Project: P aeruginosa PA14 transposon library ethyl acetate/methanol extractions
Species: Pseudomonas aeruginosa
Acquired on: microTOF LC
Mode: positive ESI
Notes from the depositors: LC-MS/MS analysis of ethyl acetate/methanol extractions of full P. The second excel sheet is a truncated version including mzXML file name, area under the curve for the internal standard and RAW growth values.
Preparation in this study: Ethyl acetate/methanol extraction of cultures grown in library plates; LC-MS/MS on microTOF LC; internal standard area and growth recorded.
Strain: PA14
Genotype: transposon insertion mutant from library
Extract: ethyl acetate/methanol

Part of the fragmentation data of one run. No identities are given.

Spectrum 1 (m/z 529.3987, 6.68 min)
(529.4048,100%)
(527.2859,21%)
(211.1284,11%)
(381.2462,11%)
(526.4396,11%)
(252.1395,9%)
(157.0795,9%)
(502.8280,9%)
(199.1665,8%)
(155.0728,8%)
(487.3129,8%)
(454.1142,7%)
(242.1495,7%)
(526.6086,7%)
(357.2186,7%)
(239.0844,6%)
(272.1993,6%)
(368.1433,6%)
(229.1467,6%)
(510.5183,6%)
(316.2750,6%)
(324.0762,6%)

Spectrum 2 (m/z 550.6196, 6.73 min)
(550.6265,100%)
(298.3469,12%)
(299.3503,4%)
(296.3349,2%)
(511.2831,2%)
(164.9242,2%)
(468.1299,2%)
(370.7039,1%)
(381.3209,1%)
(548.6152,1%)
(325.3857,1%)
(490.2300,1%)
(412.2057,1%)
(172.1143,1%)
(317.2280,1%)
(544.9178,1%)
(260.1577,1%)
(194.1254,1%)
(331.1948,1%)
(417.3724,1%)
(547.8209,1%)
(335.2206,1%)

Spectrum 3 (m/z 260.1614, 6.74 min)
(260.1647,100%)
(175.0611,66%)
(147.0659,15%)
(188.0666,13%)
(146.0660,10%)
(176.0621,9%)
(159.0670,6%)
(200.0692,5%)
(130.0578,4%)
(218.8916,4%)
(174.0832,4%)
(186.0585,4%)
(258.1504,4%)
(189.0844,4%)
(214.1272,4%)
(144.0829,4%)
(172.0725,4%)
(162.0554,4%)
(199.0856,3%)
(106.0634,3%)
(104.0447,3%)
(93.0577,3%)

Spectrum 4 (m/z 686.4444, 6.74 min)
(686.4431,100%)
(188.0983,12%)
(385.2301,12%)
(189.1664,12%)
(86.0973,12%)
(384.2891,10%)
(119.0833,9%)
(557.4042,9%)
(684.4453,8%)
(191.1793,7%)
(421.4975,7%)
(513.3307,6%)
(231.1969,6%)
(261.1662,6%)
(284.2877,6%)
(432.1773,6%)
(428.3042,5%)

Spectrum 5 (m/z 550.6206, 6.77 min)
(550.6271,100%)
(298.3491,17%)
(299.3492,6%)
(296.3318,3%)
(133.9761,2%)
(200.0585,2%)
(548.5907,1%)
(297.3387,1%)
(177.1686,1%)
(388.2358,1%)
(298.1407,1%)
(427.5262,1%)
(379.1588,1%)
(260.1581,1%)
(240.1406,1%)
(332.1240,1%)
(210.0524,1%)
(296.2320,1%)
(401.2286,1%)

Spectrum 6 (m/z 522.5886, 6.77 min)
(522.5945,100%)
(298.3507,14%)
(270.3177,6%)
(480.2791,4%)
(479.2686,3%)
(488.3837,2%)
(425.0126,2%)
(299.3639,2%)
(296.3209,2%)
(97.0975,1%)
(107.0835,1%)
(495.8497,1%)
(353.2427,1%)
(175.0708,1%)
(275.1101,1%)
(437.2414,1%)
(293.0056,1%)
(441.3562,1%)
(251.0480,1%)
(495.4949,1%)
(481.2760,1%)

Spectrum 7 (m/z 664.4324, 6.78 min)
(664.4396,100%)
(155.0998,11%)
(272.1836,7%)
(375.1975,7%)
(443.3403,7%)
(196.1023,7%)
(177.1177,6%)
(661.4797,6%)
(144.0754,6%)
(194.0192,6%)
(133.0811,6%)
(502.3716,6%)
(423.3716,6%)
(421.2234,5%)
(89.0620,5%)
(113.0547,5%)
(284.2560,5%)
(488.3133,5%)
(369.2700,5%)
(288.9825,5%)
(349.1932,5%)
(380.0654,5%)

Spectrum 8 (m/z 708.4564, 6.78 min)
(708.4592,100%)
(288.1920,13%)
(188.0986,11%)
(378.2285,9%)
(389.4047,9%)
(113.1360,9%)
(705.4745,9%)
(375.1852,8%)
(401.3691,8%)
(370.2874,8%)
(396.2520,8%)
(643.4402,8%)
(197.0943,8%)
(73.0644,7%)
(386.2414,7%)
(563.5165,7%)
(365.1294,7%)
(327.0786,6%)
(377.2003,6%)
(540.3814,6%)
(289.9802,6%)
(533.3808,6%)

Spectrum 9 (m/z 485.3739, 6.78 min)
(376.2972,100%)
(135.1147,87%)
(480.3875,82%)
(419.2243,70%)
(219.1656,67%)
(83.0843,65%)
(214.0902,65%)
(286.1898,60%)
(232.1383,58%)
(343.2748,58%)
(375.2099,55%)
(404.7987,55%)
(483.4099,45%)

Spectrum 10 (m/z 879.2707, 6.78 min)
(471.1051,100%)
(473.1010,50%)
(172.1164,26%)
(472.1049,18%)
(474.1029,7%)
(116.0523,7%)
(286.0333,5%)
(173.1182,3%)
(475.0955,2%)
(128.1418,2%)
(268.0219,2%)

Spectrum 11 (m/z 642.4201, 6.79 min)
(642.4246,100%)
(283.2647,30%)
(155.0969,22%)
(133.0849,18%)
(85.1008,11%)
(71.0893,11%)
(144.0754,11%)
(188.1074,10%)
(377.2341,10%)
(583.6666,10%)
(260.1684,9%)
(507.2552,9%)
(169.9888,9%)
(212.0990,9%)
(287.1866,8%)
(288.1920,8%)
(273.1471,8%)
(233.0716,8%)
(560.3737,8%)
(191.1444,7%)
(286.1721,6%)
(481.2491,6%)

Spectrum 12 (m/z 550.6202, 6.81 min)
(550.6266,100%)
(298.3501,15%)
(299.3477,5%)
(296.3299,3%)
(314.2043,2%)
(229.1566,1%)
(94.0628,1%)
(156.0747,1%)
(212.0988,1%)
(269.1898,1%)
(228.1157,1%)
(115.9533,1%)
(501.4716,1%)
(547.3824,1%)
(71.1000,1%)
(243.1227,1%)
(109.1113,1%)
(270.1842,1%)
(315.2446,1%)
(326.1913,1%)
(513.2878,1%)
(297.3264,1%)
